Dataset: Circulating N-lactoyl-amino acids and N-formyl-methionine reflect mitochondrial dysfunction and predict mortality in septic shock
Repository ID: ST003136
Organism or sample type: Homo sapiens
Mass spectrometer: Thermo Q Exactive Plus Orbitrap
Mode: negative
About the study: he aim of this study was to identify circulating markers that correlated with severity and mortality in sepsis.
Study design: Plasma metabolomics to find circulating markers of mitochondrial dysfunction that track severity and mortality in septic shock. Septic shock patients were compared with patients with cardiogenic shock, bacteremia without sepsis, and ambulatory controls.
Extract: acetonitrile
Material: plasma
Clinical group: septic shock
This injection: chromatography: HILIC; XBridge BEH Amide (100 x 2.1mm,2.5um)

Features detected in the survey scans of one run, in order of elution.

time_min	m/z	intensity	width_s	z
1.61	162.023	2.7e5	7	-
1.61	308.096	2.6e5	4	-
1.61	225.125	2.6e5	7	-
1.61	293.140	2.5e5	5	-
1.61	249.985	2.5e5	10	-
1.61	223.061	2.4e5	5	-
1.61	163.040	2.4e5	4	-
1.61	280.622	2.3e5	4	-
1.61	287.223	2.1e5	5	-
1.61	210.077	2.0e5	4	-
1.61	154.051	1.8e5	8	-
1.61	134.865	1.6e5	21	-
1.61	443.175	1.6e5	7	-
1.61	128.035	1.5e5	14	-
1.61	127.051	1.5e5	7	-
1.61	233.067	1.5e5	5	-
1.61	199.134	1.4e5	5	-
1.61	264.093	1.3e5	8	-
1.61	84.951	1.1e5	6	-
1.61	290.034	1.1e5	5	-
1.61	225.077	1.1e5	13	-
1.61	155.035	1.0e5	9	-
1.61	195.030	9.6e4	7	-
1.61	136.863	8.5e4	15	-
1.61	145.041	8.1e4	8	-
1.61	179.035	8.0e4	9	-
1.61	179.072	6.7e4	7	-
1.63	204.981	9.9e5	6	-
1.63	181.087	6.4e5	5	-
1.63	249.008	5.1e5	9	-
1.63	314.097	4.6e5	5	-
1.63	761.582	4.5e5	6	1
1.63	411.203	3.9e5	5	-
1.63	209.118	3.9e5	7	-
1.63	759.566	3.2e5	6	-
1.63	108.045	3.2e5	12	-
1.63	224.971	3.0e5	7	-
1.63	177.092	2.8e5	6	-
1.63	132.868	2.7e5	25	-
1.63	208.976	2.6e5	7	-
1.63	248.024	1.6e5	9	-
1.63	164.039	1.3e5	7	-
1.63	109.029	1.2e5	12	-
1.63	787.597	1.0e5	7	-
1.63	733.551	1.0e5	5	-
1.63	189.056	9.8e4	6	-
1.63	120.046	7.0e4	7	-
1.63	135.895	6.5e4	13	-
1.65	358.076	1.2e6	5	1
1.65	159.103	8.5e5	6	-
1.65	119.035	4.3e5	42	-
1.65	263.129	3.7e5	6	-
1.65	222.114	2.9e5	4	-
1.65	336.046	2.6e5	5	-
1.65	229.072	1.8e5	5	-
1.65	178.051	1.0e5	7	-
1.65	160.868	8.5e4	12	-
1.65	158.871	8.4e4	14	-
1.67	141.092	1.2e6	16	1
1.67	334.049	8.1e5	5	-
1.67	266.086	4.9e5	5	1
1.67	565.363	3.8e5	6	-
1.67	626.347	3.5e5	5	1
1.67	283.109	2.3e5	6	-
1.67	111.009	2.3e5	18	-
1.67	159.030	2.0e5	6	-
1.67	211.059	1.5e5	16	-
1.67	183.030	1.4e5	6	-
1.67	214.833	7.6e4	9	-
1.67	152.035	7.6e4	23	-
1.69	563.348	9.9e5	5	1
1.69	458.004	5.5e5	11	-
1.69	460.001	4.8e5	11	1
1.69	585.332	3.9e5	6	1
1.69	568.363	1.9e5	6	-
1.69	457.026	1.6e5	5	-
1.69	506.325	1.3e5	5	-
1.69	395.008	1.2e5	5	-
1.69	129.049	1.2e5	15	-
1.69	397.005	1.1e5	5	-
1.69	604.326	9.2e4	5	-
1.69	129.064	7.5e4	11	-
1.69	200.093	7.1e4	7	-
1.69	605.323	6.2e4	5	-
1.69	329.082	6.2e4	6	-
1.69	423.099	5.6e4	5	-
1.71	561.332	7.2e5	6	1
1.71	449.255	2.9e5	5	-
1.71	583.338	1.6e5	6	-
1.71	504.309	1.3e5	5	-
1.71	526.294	1.1e5	4	-
1.71	378.076	8.0e4	5	-
1.71	238.080	6.5e4	9	-
1.73	524.279	9.2e5	6	1
1.73	480.310	8.8e5	6	1
1.73	557.321	5.3e5	6	1
1.73	556.326	4.3e5	6	-
1.73	540.331	2.0e5	7	1
1.73	581.322	1.8e5	6	-
1.73	247.003	1.3e5	11	-
1.73	624.389	1.2e5	7	-
1.73	161.914	8.7e4	8	-
1.73	212.835	7.9e4	13	-
1.73	225.008	7.6e4	9	-
1.73	479.178	5.4e4	5	-
1.73	128.072	5.2e4	11	-
1.75	255.631	1.1e6	7	2
1.75	478.295	7.8e5	6	1
1.75	552.331	4.2e5	6	1
1.75	160.040	2.9e5	14	-
1.75	113.036	1.4e5	16	-
1.75	535.315	8.1e4	5	-
1.75	328.664	7.9e4	7	-
1.75	512.269	7.1e4	6	-
1.75	540.367	7.0e4	5	-
1.77	146.966	1.1e6	6	-
1.77	164.018	3.1e5	15	-
1.77	156.991	2.9e5	106	-
1.77	110.976	6.4e4	12	-
1.77	821.568	6.2e4	5	-
1.77	819.554	5.5e4	8	-
1.77	92.026	5.5e4	12	-
1.77	162.940	5.1e4	5	-
1.79	83.025	6.6e5	20	-
1.79	85.005	6.3e5	22	-
1.79	476.278	6.2e5	7	1
1.79	394.056	3.5e5	7	1
1.79	191.056	1.9e5	12	-
1.79	248.111	1.6e5	14	-
1.79	221.801	1.3e5	13	-
1.79	225.796	9.0e4	11	-
1.79	377.093	6.7e4	8	-
1.79	869.675	6.1e4	15	-
1.80	129.092	3.7e5	15	-
1.80	452.279	3.7e5	7	1
1.80	274.079	2.5e5	6	-
1.80	223.798	1.9e5	13	-
1.80	138.020	1.5e5	13	-
1.80	180.055	1.1e5	12	-
1.80	526.315	8.6e4	7	-
1.80	265.019	5.6e4	14	-
1.80	172.958	5.3e4	18	-
1.82	129.031	8.3e5	8	-
1.82	125.900	2.1e5	9	-
1.82	282.992	1.8e5	14	-
1.82	759.566	1.5e5	7	-
1.82	438.138	1.3e5	7	-
1.82	153.019	1.1e5	9	-
1.82	140.035	1.0e5	11	-
1.82	131.035	5.4e4	7	-
1.82	454.181	5.2e4	6	-
1.84	114.020	1.3e6	12	1
1.84	117.030	6.9e5	9	-
1.84	216.034	5.8e5	12	-
1.84	228.034	3.7e5	11	-
1.84	169.018	2.8e5	12	-
1.84	885.550	1.7e5	7	-
1.84	88.012	1.6e5	11	-
1.84	200.057	1.6e5	9	-
1.84	455.028	1.3e5	9	-
1.84	158.054	1.2e5	18	-
1.84	688.217	1.0e5	8	-
1.84	483.223	1.0e5	6	-
1.84	111.020	9.6e4	23	-
1.84	117.019	9.3e4	7	-
1.84	498.289	7.0e4	5	-
1.84	536.214	6.3e4	5	-
1.84	301.104	6.3e4	11	-
1.84	164.986	5.7e4	11	-
1.84	289.039	5.5e4	6	-
1.84	153.056	5.4e4	20	-
1.86	471.198	1.1e6	8	1
1.86	283.975	3.6e5	10	-
1.86	268.029	3.6e5	19	-
1.86	130.066	3.3e5	12	-
1.86	281.977	3.3e5	14	-
1.86	331.061	3.0e5	11	-
1.86	108.020	2.1e5	8	-
1.86	268.998	1.9e5	11	-
1.86	133.051	1.6e5	9	-
1.86	751.172	1.5e5	6	-
1.86	601.250	1.5e5	10	1
1.86	749.176	1.3e5	7	-
1.86	245.151	1.1e5	13	-
1.86	185.130	1.0e5	8	-
1.86	199.018	9.6e4	12	-
1.86	196.062	8.4e4	11	-
1.86	209.046	6.9e4	7	-
1.86	206.040	6.5e4	12	-
1.86	99.007	6.0e4	18	-
1.86	181.015	5.2e4	5	-
1.86	134.007	5.1e4	8	-
1.88	243.056	1.2e6	10	1
1.88	89.025	4.0e5	32	-
1.88	212.038	2.8e5	9	-
1.88	327.055	2.6e5	14	-
1.88	565.252	2.6e5	12	1
1.88	220.976	2.3e5	10	-
1.88	249.113	2.0e5	10	-
1.88	685.229	1.9e5	9	-
